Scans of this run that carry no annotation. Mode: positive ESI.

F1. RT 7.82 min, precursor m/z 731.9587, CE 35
++++ over 60% | 89.0598
+++ 25 to 60% | 87.0440 133.0863
++ 5 to 25% | 110.0911 129.8988 145.0734 154.1377 202.0284 269.2178 279.2845 282.0970 511.3637 526.3414 567.8568

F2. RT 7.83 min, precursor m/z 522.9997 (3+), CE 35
++++ over 60% | 133.0852 147.3399 147.3582 147.3672 173.4617
+++ 25 to 60% | 147.3493 159.1572 248.5119 296.7400 357.5173 366.0431 483.8477 541.4090 874.0135

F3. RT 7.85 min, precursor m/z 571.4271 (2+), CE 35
++++ over 60% | 133.0853 147.3595 173.4577
+++ 25 to 60% | 122.8693 147.3404 147.3514 147.3694 147.3783 147.4483 169.2854 175.0069 222.2371 499.1106 575.6521

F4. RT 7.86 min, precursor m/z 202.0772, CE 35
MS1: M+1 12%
++++ over 60% | 202.0769
++ 5 to 25% | 102.0908
+ up to 5% | 87.9548 96.9021 102.0943 179.1757

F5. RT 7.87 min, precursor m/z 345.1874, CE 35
++++ over 60% | 345.1873
+++ 25 to 60% | 70.0647 172.1073
++ 5 to 25% | 71.9649 87.9615 89.0594 130.0856 132.1176 196.2318 201.9406 230.9253 341.1335

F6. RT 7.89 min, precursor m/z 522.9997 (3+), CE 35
++++ over 60% | 133.0850 173.4616 177.1113 221.1378 346.3924 998.6909
+++ 25 to 60% | 334.7620 368.5526 415.2299 637.5398 724.6349 955.9325 1023.1243 1128.6455

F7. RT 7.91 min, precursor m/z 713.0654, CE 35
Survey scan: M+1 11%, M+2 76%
++++ over 60% | 285.0481 287.0451
+++ 25 to 60% | 177.0438 179.0412 283.0510 338.0517 340.0489
++ 5 to 25% | 88.0637 181.0378 187.9279 232.0441 289.0413
+ up to 5% | 400.1371 405.1196

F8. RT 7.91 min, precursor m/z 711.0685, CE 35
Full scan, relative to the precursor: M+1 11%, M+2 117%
++++ over 60% | 283.0510 285.0481
+++ 25 to 60% | 177.0440 338.0519
++ 5 to 25% | 89.0598 179.0410 230.0471 287.0451 336.0543 340.0491
+ up to 5% | 88.0637 127.9127 177.1124 391.0560

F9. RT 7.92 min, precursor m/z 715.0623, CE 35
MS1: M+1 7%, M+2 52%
++++ over 60% | 285.0480 287.0450
+++ 25 to 60% | 179.0410 283.0508 289.0423 338.0516 340.0492
++ 5 to 25% | 177.0441 181.0380 232.0444 245.1308 342.0447 549.4919
+ up to 5% | 234.0414

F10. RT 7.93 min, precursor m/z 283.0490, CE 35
++++ over 60% | 89.0593
+++ 25 to 60% | 149.0948 162.1892 251.2769

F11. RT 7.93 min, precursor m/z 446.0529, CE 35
++++ over 60% | 71.0366 177.0423 179.0401
+++ 25 to 60% | 88.0631 104.0798 267.7157 309.6738 350.9380

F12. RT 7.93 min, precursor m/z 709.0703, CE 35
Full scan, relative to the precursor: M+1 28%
++++ over 60% | 283.0511
+++ 25 to 60% | 177.0441 285.0482 336.0546
++ 5 to 25% | 88.0636 179.0413 230.0477 338.0518
+ up to 5% | 221.0699 384.0473

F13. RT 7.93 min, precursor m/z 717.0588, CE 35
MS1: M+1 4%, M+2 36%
++++ over 60% | 287.0452
+++ 25 to 60% | 179.0411 181.0384 285.0483 289.0420 340.0493
++ 5 to 25% | 110.8920 177.0435 283.0502 338.0519 342.0241 342.0466 355.2558 547.8229

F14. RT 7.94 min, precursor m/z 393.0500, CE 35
++++ over 60% | 232.8933 238.2861 266.8687 302.2542

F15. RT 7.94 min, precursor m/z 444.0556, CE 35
++++ over 60% | 71.0366 88.0631 177.0427
+++ 25 to 60% | 99.1312 244.2981 278.0855 429.7920

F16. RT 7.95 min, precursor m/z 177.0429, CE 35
++++ over 60% | 173.4585
++ 5 to 25% | 52.2942 53.0228 60.5829 64.5859 94.8985 153.9361

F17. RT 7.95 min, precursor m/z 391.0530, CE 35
++++ over 60% | 77.1051 88.0634 99.1304 106.0959 149.0223 204.0896 301.1986

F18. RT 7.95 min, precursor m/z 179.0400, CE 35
++++ over 60% | 62.9611 121.0065 136.0210 164.0397
+++ 25 to 60% | 86.9720

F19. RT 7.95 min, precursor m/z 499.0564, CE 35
++++ over 60% | 177.0427 179.0396
+++ 25 to 60% | 71.0366 88.0631 285.0459
++ 5 to 25% | 162.8946 247.7608 287.0430 395.6974

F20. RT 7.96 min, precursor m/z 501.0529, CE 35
++++ over 60% | 179.0398
+++ 25 to 60% | 177.0426 181.0369 287.0435
++ 5 to 25% | 71.0366 88.0633 158.0051 238.8927 277.9336 323.1996 445.1465

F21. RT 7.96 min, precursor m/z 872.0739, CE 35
++++ over 60% | 231.8780 233.8752
+++ 25 to 60% | 141.0290 157.9061 165.0610 256.8376 264.1812 285.0469 338.0490 340.0445 352.4019 471.2723 663.8986 858.7779

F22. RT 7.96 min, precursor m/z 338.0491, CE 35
++++ over 60% | 173.4639
+++ 25 to 60% | 173.4556
++ 5 to 25% | 65.7383 69.5378 69.7613 70.1054 72.6810 77.1044 88.0860 216.7377 243.4039

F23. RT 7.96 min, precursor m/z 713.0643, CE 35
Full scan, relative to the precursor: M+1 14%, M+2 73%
++++ over 60% | 285.0482
+++ 25 to 60% | 177.0442 179.0413 283.0512 287.0453 338.0520 340.0495
++ 5 to 25% | 88.0637 181.0384 232.0444 289.0419 336.0546 342.0448 393.0530

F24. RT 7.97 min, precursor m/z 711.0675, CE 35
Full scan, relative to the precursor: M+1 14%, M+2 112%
++++ over 60% | 283.0512 285.0482
+++ 25 to 60% | 177.0441 179.0412 287.0454 338.0517
++ 5 to 25% | 88.0636 89.0598 133.0861 230.0473 232.0435 336.0551 340.0493
+ up to 5% | 231.8806

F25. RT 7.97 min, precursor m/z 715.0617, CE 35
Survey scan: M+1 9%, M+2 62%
++++ over 60% | 285.0481 287.0451
+++ 25 to 60% | 179.0412 283.0512 289.0424 340.0492
++ 5 to 25% | 128.8754 177.0441 181.0381 209.8081 336.0556 338.0511 342.0457 621.6463

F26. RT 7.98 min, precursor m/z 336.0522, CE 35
++++ over 60% | 109.9156 195.1152 254.3100 293.1369

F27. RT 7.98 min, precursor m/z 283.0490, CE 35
++++ over 60% | 89.0593
+++ 25 to 60% | 83.8854 87.8845 100.9095 136.8867 143.0027 152.0492 239.7898

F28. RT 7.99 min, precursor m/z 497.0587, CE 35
++++ over 60% | 177.0427 179.0397 285.0467
+++ 25 to 60% | 92.9445 199.1611 237.9439 271.9867 291.9252 355.7139 363.7921

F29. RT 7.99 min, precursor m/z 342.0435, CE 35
++++ over 60% | 173.4577
+++ 25 to 60% | 173.4659
++ 5 to 25% | 60.4649 66.2654 69.2978 72.1136 84.5385 86.8428 87.0434 117.4535 173.4508 173.4734 200.1614 296.6599

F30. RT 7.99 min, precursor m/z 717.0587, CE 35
++++ over 60% | 285.0480 287.0449
+++ 25 to 60% | 179.0414 181.0374 289.0417 340.0478
++ 5 to 25% | 177.0438 338.0486 342.0460 353.4052 502.2255 559.3326 666.6696 683.0768

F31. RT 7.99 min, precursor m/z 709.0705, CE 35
++++ over 60% | 283.0511 285.0485
+++ 25 to 60% | 177.0442
++ 5 to 25% | 99.0393 132.9725 133.0858 151.8084 196.2319 207.1611 256.7270 336.0536 338.0509 579.3760

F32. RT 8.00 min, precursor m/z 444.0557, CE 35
++++ over 60% | 70.0650 80.0027 101.0207 121.9767 367.4066

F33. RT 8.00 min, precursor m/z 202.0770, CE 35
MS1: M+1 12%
++++ over 60% | 202.0769
+ up to 5% | 59.9776 102.0907 118.9735

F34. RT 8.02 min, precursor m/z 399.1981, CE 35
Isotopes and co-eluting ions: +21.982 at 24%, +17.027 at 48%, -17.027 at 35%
++++ over 60% | 70.0647
+++ 25 to 60% | 92.0547 175.9168 253.1285 293.0801

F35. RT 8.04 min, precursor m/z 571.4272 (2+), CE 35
++++ over 60% | 173.4596
+++ 25 to 60% | 133.0852
++ 5 to 25% | 166.3919 168.9636 173.4703 177.1112 184.3798 202.8645 270.6404 315.2389 833.5992 867.1025 984.1061 1078.0610

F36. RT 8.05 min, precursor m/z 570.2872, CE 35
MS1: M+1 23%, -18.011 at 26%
++++ over 60% | 365.1444 422.1663 440.1759
+++ 25 to 60% | 89.0592 126.9237 127.9857 248.8054 321.8876 329.2628 384.9107 438.2021 545.3712

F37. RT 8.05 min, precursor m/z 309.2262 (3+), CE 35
++++ over 60% | 160.1323 173.4621 257.8766
+++ 25 to 60% | 111.5045 182.1859 185.4854 194.0979 195.2392 208.1850 497.9992 510.4579 517.7618 560.4528 747.1795

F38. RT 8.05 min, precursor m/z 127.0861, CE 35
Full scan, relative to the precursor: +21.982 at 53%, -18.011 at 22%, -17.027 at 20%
++++ over 60% | 85.0756

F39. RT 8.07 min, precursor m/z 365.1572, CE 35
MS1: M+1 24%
++++ over 60% | 365.1571
++ 5 to 25% | 152.8173 200.9560 244.1778 266.2278 293.7297

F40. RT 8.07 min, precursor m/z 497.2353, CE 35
++++ over 60% | 497.2350
+ up to 5% | 120.9016 161.0804 164.9907 280.9022

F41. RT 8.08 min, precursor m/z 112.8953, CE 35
++++ over 60% | 70.0648 96.0803 112.8952
+++ 25 to 60% | 61.9578 68.0490 97.9590

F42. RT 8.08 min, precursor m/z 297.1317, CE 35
++++ over 60% | 147.3574 147.3670 147.3766 173.4578
+++ 25 to 60% | 93.5212 111.3540 146.8748 147.3380 147.3490 148.5537 154.0540 159.2836 202.6413 250.3903

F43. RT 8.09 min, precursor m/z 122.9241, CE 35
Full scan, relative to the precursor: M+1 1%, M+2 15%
++++ over 60% | 81.0443
+++ 25 to 60% | 95.0599
++ 5 to 25% | 50.3307 55.1354 61.3777 104.7965 105.7938 107.3378 115.2465

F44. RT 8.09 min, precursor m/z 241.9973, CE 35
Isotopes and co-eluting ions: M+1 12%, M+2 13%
++++ over 60% | 241.9966
+++ 25 to 60% | 58.9458 82.8663 132.0829

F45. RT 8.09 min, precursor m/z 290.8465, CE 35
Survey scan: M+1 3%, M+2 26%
++++ over 60% | 122.9239

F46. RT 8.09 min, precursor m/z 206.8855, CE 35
++++ over 60% | 122.9239
+++ 25 to 60% | 173.4582
++ 5 to 25% | 61.1315 90.0313 90.9425 188.6679

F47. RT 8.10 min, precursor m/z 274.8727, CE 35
++++ over 60% | 122.9240
++ 5 to 25% | 64.9293 88.0833

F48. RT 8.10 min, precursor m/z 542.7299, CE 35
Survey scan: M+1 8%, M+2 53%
++++ over 60% | 122.9239 206.8851
+++ 25 to 60% | 290.8462

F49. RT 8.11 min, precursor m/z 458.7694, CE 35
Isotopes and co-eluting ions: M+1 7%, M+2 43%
++++ over 60% | 122.9240
+++ 25 to 60% | 206.8851
++ 5 to 25% | 290.8461

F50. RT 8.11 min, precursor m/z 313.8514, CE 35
++++ over 60% | 122.9240
+++ 25 to 60% | 65.0140 83.9653 192.1928 253.2715

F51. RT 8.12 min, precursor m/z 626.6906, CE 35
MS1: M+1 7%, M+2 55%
++++ over 60% | 122.9238 206.8849 290.8460
+ up to 5% | 374.8075

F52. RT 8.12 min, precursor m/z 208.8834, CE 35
++++ over 60% | 124.9221
+++ 25 to 60% | 122.9238
++ 5 to 25% | 91.8932

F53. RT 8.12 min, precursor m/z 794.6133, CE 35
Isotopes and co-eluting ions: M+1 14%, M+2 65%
++++ over 60% | 122.9239 206.8850 290.8463
++ 5 to 25% | 374.8088 458.7690
+ up to 5% | 393.8334 568.2131

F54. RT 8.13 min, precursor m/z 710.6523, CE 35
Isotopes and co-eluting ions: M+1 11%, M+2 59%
++++ over 60% | 122.9248 206.8867 290.8485
++ 5 to 25% | 374.8110 458.7706
+ up to 5% | 216.1779 292.8414

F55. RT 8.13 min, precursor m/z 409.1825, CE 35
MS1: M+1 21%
++++ over 60% | 409.1828
++ 5 to 25% | 109.8534 151.0127 161.1363 181.9467 241.9968 332.2138 340.3668

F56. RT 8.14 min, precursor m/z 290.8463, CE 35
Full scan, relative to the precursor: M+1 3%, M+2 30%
++++ over 60% | 122.9239

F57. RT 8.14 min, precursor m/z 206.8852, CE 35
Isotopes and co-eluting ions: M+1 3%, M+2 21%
++++ over 60% | 122.9240
++ 5 to 25% | 173.4615

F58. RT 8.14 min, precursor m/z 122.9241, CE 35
++++ over 60% | 50.8177 51.1002 66.2146 78.6817 95.0852 101.5976 109.5887

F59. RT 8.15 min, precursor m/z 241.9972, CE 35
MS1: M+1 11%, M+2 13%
++++ over 60% | 86.0595 129.1017
+++ 25 to 60% | 65.0189 98.8814 241.9975

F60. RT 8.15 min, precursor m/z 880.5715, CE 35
++++ over 60% | 122.9239 206.8852 290.8463
+++ 25 to 60% | 292.8445 460.7678
++ 5 to 25% | 124.9220 165.8712 167.1231 208.8831 435.3947 458.7693 537.7115 668.0541 864.3942

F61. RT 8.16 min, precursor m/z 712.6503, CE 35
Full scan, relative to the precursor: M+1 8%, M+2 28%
++++ over 60% | 122.9248 290.8484 292.8467
+++ 25 to 60% | 124.9229 206.8868 208.8848
++ 5 to 25% | 89.0597 122.9194 126.0942 252.1899 255.9536 435.7344 458.7720 602.2040

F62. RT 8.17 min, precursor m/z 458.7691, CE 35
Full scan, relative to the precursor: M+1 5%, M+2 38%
++++ over 60% | 122.9239
+++ 25 to 60% | 206.8850
++ 5 to 25% | 290.8459
+ up to 5% | 424.8881

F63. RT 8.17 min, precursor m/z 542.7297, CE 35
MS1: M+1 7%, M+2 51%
++++ over 60% | 122.9238 206.8849
+++ 25 to 60% | 290.8460

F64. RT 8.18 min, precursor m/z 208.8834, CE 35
++++ over 60% | 124.9220
+++ 25 to 60% | 57.0516 63.9597 74.1079 88.0110

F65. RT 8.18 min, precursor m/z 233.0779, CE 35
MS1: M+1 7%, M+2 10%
++++ over 60% | 108.1418 109.0591 121.1487 149.8120

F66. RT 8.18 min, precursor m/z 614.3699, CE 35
++++ over 60% | 614.3686
++ 5 to 25% | 114.0686 124.9218 167.0052 189.9058 213.9607 236.9894 247.3044 274.1402 282.7953 446.0511 513.4822

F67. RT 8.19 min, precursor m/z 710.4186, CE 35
++++ over 60% | 122.9248 206.8865 290.8484 710.4244
++ 5 to 25% | 111.0315 139.8672 167.9041 374.8113 532.7629 557.1369 570.3214 640.2700 672.8312

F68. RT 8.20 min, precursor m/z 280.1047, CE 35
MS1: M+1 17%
++++ over 60% | 220.0598
+++ 25 to 60% | 72.0793 80.1052 99.9204 126.1684 149.0228 159.9007 190.0992 214.1510 219.0566 221.8864 251.9799

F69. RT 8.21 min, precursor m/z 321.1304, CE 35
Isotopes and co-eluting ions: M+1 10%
++++ over 60% | 321.1302
++ 5 to 25% | 59.9102 71.9428 87.0104 148.1627 172.0208

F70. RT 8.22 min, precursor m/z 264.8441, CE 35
++++ over 60% | 173.4562 173.4657
+++ 25 to 60% | 112.8951
++ 5 to 25% | 75.8446 79.4271 99.5984 121.2200 135.1600 152.8231 154.6859

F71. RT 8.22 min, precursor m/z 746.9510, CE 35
++++ over 60% | 746.9498
++ 5 to 25% | 89.0591 107.9230 152.1118 177.1111 199.1731 226.2128 279.9835 351.8935 378.9899 386.0770 423.1687 497.1671

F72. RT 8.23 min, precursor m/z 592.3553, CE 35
++++ over 60% | 89.0592 109.9620 124.9375 133.0851 173.0871 221.7482 466.4595 559.8156
+++ 25 to 60% | 163.9192

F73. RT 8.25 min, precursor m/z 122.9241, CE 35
++++ over 60% | 51.7946 62.6380 64.8841 67.6530 67.8125 70.3495 80.0490 100.1729

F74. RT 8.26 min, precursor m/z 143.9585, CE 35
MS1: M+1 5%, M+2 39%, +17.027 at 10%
++++ over 60% | 84.0803
++ 5 to 25% | 52.9367 98.0961 117.9791

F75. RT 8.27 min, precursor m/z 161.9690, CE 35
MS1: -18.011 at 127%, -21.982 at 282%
++++ over 60% | 57.6787 58.7085 59.9668 82.9589 95.7318 103.9969 114.2002 158.4205

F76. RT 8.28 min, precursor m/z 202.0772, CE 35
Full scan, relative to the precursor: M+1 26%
++++ over 60% | 202.0769
++ 5 to 25% | 70.0649 144.1012
+ up to 5% | 56.0773 93.9227

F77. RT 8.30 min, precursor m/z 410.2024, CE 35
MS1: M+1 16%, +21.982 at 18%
++++ over 60% | 70.0647 98.0595 110.8760 115.0862 126.0546 136.1265 250.2865 343.3004 348.8167
+++ 25 to 60% | 141.1575 364.4459

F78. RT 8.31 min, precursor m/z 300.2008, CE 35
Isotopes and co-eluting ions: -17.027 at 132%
++++ over 60% | 70.0648 100.0749 115.0860
+++ 25 to 60% | 58.9199 60.0153 72.0803 112.0864 196.9471 242.1486

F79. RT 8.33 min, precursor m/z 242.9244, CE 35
++++ over 60% | 108.9160 183.1120 211.0594

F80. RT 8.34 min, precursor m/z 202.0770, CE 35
++++ over 60% | 144.1013
++ 5 to 25% | 202.0770
+ up to 5% | 58.0648 84.0803

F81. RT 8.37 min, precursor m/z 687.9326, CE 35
++++ over 60% | 89.0592 133.0853
+++ 25 to 60% | 135.9111 663.1474

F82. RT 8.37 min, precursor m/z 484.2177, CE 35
++++ over 60% | 120.0802 286.1386
+++ 25 to 60% | 73.9183 73.9664 77.0628 116.0421 116.0700 125.0384 177.1013 193.7990 257.7225 442.2467

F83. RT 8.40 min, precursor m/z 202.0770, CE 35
++++ over 60% | 144.1012
+++ 25 to 60% | 202.0769

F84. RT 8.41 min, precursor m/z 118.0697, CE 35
++++ over 60% | 58.0648 59.0726

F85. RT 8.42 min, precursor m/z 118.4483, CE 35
++++ over 60% | 58.0648
+++ 25 to 60% | 59.0726

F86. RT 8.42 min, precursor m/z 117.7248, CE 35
++++ over 60% | 58.0648 59.0726

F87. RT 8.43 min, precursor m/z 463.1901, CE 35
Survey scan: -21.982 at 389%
++++ over 60% | 463.1902
++ 5 to 25% | 361.1476
+ up to 5% | 146.0196 244.7643 260.7824 265.1271 277.2431 444.3967

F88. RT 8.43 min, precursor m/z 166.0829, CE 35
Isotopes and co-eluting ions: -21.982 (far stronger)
++++ over 60% | 120.0802
++ 5 to 25% | 65.8953 70.0731 103.0537 166.0838

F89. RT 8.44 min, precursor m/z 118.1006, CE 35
++++ over 60% | 58.0648
+++ 25 to 60% | 59.0726

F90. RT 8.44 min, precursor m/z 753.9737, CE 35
++++ over 60% | 89.0592 133.0854 214.8482 221.1372 326.1225 514.8243 520.7270 718.8871
+++ 25 to 60% | 125.9997 161.8169 172.0031 195.0728 199.1244 266.1417

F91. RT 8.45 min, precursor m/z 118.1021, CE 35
++++ over 60% | 58.0648
+++ 25 to 60% | 59.0726

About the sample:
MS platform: Obitrap ID-X Tribrid
This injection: method: HILIC, positive ESI, metabolomics; run type: pooled QC; material: Bone
Title: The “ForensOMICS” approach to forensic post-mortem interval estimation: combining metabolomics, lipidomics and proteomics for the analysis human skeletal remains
